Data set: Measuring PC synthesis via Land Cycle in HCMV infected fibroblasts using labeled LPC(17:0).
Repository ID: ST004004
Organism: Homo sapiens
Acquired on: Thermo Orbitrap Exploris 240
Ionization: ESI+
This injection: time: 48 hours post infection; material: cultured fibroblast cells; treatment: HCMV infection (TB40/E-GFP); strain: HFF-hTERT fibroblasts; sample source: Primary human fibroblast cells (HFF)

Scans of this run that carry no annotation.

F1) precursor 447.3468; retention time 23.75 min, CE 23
strong (>30%): 68.6139 88.6477 90.3296 91.7804 99.9094 103.2854 105.5595 121.5099 227.6195 429.1469

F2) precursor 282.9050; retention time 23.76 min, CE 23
strong (>30%): 135.8915 187.8737 279.0680

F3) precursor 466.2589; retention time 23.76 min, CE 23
strong (>30%): 58.6521 72.8974 103.1966 120.0521 182.6619 284.5672 333.6324 464.3676

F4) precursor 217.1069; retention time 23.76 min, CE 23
strong (>30%): 155.0703 217.1066
medium (5-30%): 153.9158

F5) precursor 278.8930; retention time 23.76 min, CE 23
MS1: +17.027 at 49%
strong (>30%): 132.1454 181.0960 183.2132 193.2199 194.1469 204.9278

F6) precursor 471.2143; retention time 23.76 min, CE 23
strong (>30%): 272.2527 471.2134
medium (5-30%): 54.2880 74.3514 89.2026 93.4491 112.6527 138.4870 236.5033 330.3429

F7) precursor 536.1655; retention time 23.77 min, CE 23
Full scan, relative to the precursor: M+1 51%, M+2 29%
strong (>30%): 97.8770 299.0618 415.0378 473.3297 502.8442 503.1073
medium (5-30%): 281.0518

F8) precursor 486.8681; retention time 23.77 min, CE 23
strong (>30%): 155.0771 195.8755 202.0656 240.2213 327.8342 351.7853

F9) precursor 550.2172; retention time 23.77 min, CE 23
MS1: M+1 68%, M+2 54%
strong (>30%): 104.0740 104.8712 121.9259 507.4556

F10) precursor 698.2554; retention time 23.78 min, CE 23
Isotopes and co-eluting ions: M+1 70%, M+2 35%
strong (>30%): 130.1652 214.2188 221.0847 239.0951 295.1029 420.4108 433.8157

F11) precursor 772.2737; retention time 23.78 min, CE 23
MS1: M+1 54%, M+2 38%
strong (>30%): 80.9480 107.9670 115.1509 222.1115 239.0946 259.8114 408.0529 540.7836 661.9097 755.5558

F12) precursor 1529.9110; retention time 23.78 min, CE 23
strong (>30%): 164.5883 181.7080 219.6598 241.0719 280.4127 317.5727 997.1195 1080.0693 1106.7433 1436.8931

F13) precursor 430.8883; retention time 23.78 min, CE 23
strong (>30%): 60.0663 75.8894 147.1269 171.0498 177.0287 361.0263 392.0976 395.3828 411.0794 411.7262

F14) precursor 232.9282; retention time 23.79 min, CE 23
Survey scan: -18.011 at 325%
strong (>30%): 55.6596 59.7043 73.7614 87.3640 172.6844 209.4995

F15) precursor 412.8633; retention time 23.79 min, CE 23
strong (>30%): 61.0737 107.8732 218.1320 233.8709

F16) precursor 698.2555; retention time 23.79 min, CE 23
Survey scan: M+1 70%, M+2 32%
strong (>30%): 74.3642 84.6539 108.3672 111.3612 246.8914 358.2355 378.3232

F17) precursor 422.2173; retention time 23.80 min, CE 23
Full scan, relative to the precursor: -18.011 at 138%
strong (>30%): 265.8554 325.3351 342.3996 371.8316

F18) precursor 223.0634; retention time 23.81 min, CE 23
strong (>30%): 223.0633
medium (5-30%): 147.0558 219.8278

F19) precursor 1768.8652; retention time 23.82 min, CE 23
strong (>30%): 180.5077 297.4265 329.6349 459.0500 485.2236 686.5364 740.9867 802.0280 1031.2784 1056.8751

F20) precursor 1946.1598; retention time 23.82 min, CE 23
strong (>30%): 290.9482 345.0584 443.5577

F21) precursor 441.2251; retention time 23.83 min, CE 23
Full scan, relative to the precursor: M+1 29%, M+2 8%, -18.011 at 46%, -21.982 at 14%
strong (>30%): 441.2247
medium (5-30%): 202.0655
weak (<5%): 84.9769 161.9249 283.7065 311.8840

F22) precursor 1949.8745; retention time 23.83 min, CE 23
strong (>30%): 202.5784 331.3799 356.1501 1158.3167 1472.7864 1561.4016 1917.4844

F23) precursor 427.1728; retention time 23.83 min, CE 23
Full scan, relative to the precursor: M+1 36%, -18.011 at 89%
strong (>30%): 427.1734
medium (5-30%): 54.0707 89.9453 180.1583

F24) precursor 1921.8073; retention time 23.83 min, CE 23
strong (>30%): 180.9775 202.0887 218.6176 329.4708 366.8407 447.8223 458.2119 989.3182 1040.4178 1840.5044

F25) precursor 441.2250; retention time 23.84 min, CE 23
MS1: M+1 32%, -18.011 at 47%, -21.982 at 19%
strong (>30%): 60.9098 113.0761 242.2195 331.8840 363.2647

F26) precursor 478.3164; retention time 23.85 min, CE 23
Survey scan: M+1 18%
strong (>30%): 112.8388 165.8494 313.2510 428.0656

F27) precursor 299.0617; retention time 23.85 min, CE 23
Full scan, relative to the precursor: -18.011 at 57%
strong (>30%): 61.0507 181.8716 263.9795

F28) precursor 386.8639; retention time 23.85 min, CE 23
strong (>30%): 60.9903 95.9322 98.0753 347.3987

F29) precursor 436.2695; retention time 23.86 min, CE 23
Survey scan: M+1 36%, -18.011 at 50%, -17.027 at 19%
strong (>30%): 59.9452 176.8533 202.0410 326.0672 368.4486 403.2901

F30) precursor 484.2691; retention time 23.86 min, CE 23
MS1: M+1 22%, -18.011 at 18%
strong (>30%): 70.1020 282.7230 441.9087 463.6957 484.2750

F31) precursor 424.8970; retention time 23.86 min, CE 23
strong (>30%): 278.1212

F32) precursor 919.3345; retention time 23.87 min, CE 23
strong (>30%): 112.2234 146.5037 148.4828 160.5438 202.0887 220.1902 266.3649 647.4846

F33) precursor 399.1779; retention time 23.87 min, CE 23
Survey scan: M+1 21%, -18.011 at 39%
strong (>30%): 399.1777
weak (<5%): 126.1160 182.8954 189.2043 202.0655 249.8320 281.9759

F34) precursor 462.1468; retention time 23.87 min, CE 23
strong (>30%): 57.0626 74.0370 81.1037 167.9058 185.2047 245.9788 264.7251

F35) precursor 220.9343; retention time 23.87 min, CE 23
strong (>30%): 90.9766
medium (5-30%): 88.9781 133.0160

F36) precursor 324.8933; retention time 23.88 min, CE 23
strong (>30%): 110.8636 256.9061 283.0913

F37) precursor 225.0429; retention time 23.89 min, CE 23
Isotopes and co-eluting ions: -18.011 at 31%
strong (>30%): 56.0889 59.8570 73.4581 225.0430

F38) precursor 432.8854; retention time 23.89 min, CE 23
strong (>30%): 113.9123 115.0007 168.0132 407.1187 419.1047 424.8344

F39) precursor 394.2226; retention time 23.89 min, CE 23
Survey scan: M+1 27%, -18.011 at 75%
strong (>30%): 99.9556 123.9700 128.0078 130.8350 258.0431 309.9464

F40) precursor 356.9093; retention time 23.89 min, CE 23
strong (>30%): 83.9871 178.1443 225.2823 257.0913

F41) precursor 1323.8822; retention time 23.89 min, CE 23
strong (>30%): 189.0753 538.4041 674.6037 713.0607 802.9985 1083.9327 1142.7161 1168.9136 1182.5879 1308.1968

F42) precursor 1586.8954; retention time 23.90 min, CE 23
strong (>30%): 202.0887 505.5285 509.6944 1201.8649

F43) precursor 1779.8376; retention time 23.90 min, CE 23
strong (>30%): 169.3480 186.2429 208.6793 220.4926 305.9001 430.6880 523.9492 569.0571 1085.1450

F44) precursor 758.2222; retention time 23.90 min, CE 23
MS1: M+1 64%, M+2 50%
strong (>30%): 299.0616 355.0702 359.0291 415.0359 429.0885 503.1071
medium (5-30%): 167.0557 221.0852 239.0956 281.0511

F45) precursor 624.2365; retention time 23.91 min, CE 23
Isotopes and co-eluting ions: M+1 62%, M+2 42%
strong (>30%): 76.1083 79.0794 84.1135 199.0917 239.0966 295.1024 449.1578 530.7580 597.0144

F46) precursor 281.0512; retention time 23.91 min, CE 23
strong (>30%): 74.0919 139.1008 281.0504

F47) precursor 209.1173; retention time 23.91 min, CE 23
strong (>30%): 135.0804 209.1173

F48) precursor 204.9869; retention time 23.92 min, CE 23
strong (>30%): 204.9868
medium (5-30%): 50.0542 88.9781 178.1658 202.8450

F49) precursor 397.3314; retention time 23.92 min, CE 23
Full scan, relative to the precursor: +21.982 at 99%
strong (>30%): 73.1498 397.3310
medium (5-30%): 57.7454 61.7871 66.1493 70.3983 87.5378 205.9150 361.2888

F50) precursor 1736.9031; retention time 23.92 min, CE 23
strong (>30%): 150.4976 164.9068 186.5168 219.8028 226.3670 287.1451 870.6259 1450.2596 1622.4817 1648.6785

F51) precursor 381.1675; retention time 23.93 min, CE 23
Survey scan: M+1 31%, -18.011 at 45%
strong (>30%): 381.1671
medium (5-30%): 81.0895 213.1715 246.7305 261.2657 314.9285

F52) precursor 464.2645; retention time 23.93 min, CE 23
strong (>30%): 50.6835 54.2767 60.4597 60.6728 70.6678 135.8976 148.6692 151.8499 187.7181 261.4182

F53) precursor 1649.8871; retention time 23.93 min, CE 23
strong (>30%): 405.1460 504.9163 629.0637 649.9648 1068.0015

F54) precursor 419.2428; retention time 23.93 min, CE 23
strong (>30%): 73.0862 102.0112 178.8560 228.0947 282.9054 287.1866 321.7205 350.8921

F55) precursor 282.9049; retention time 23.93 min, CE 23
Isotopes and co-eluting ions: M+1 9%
strong (>30%): 66.0034 66.8809 66.9139 140.0749 177.8433 229.9520 249.1632

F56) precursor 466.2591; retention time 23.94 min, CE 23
strong (>30%): 92.9103 122.0569 209.2145 252.7151 326.2511 345.3164 351.2759 381.3863

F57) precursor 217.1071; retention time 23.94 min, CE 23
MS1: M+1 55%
strong (>30%): 217.1069
medium (5-30%): 69.0289 99.0562 155.0704

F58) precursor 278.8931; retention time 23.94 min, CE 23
strong (>30%): 66.8869 72.9612 115.1088 127.0769 135.8257 144.9438 175.7915 189.2400 197.2030 241.2260

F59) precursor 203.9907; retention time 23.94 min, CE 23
strong (>30%): 203.9907
medium (5-30%): 55.0681 144.8098

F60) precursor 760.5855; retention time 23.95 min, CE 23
strong (>30%): 281.0508 299.0617 301.0599 357.0688 417.0351 430.0892 431.0883 505.1081
medium (5-30%): 300.0638 361.0265
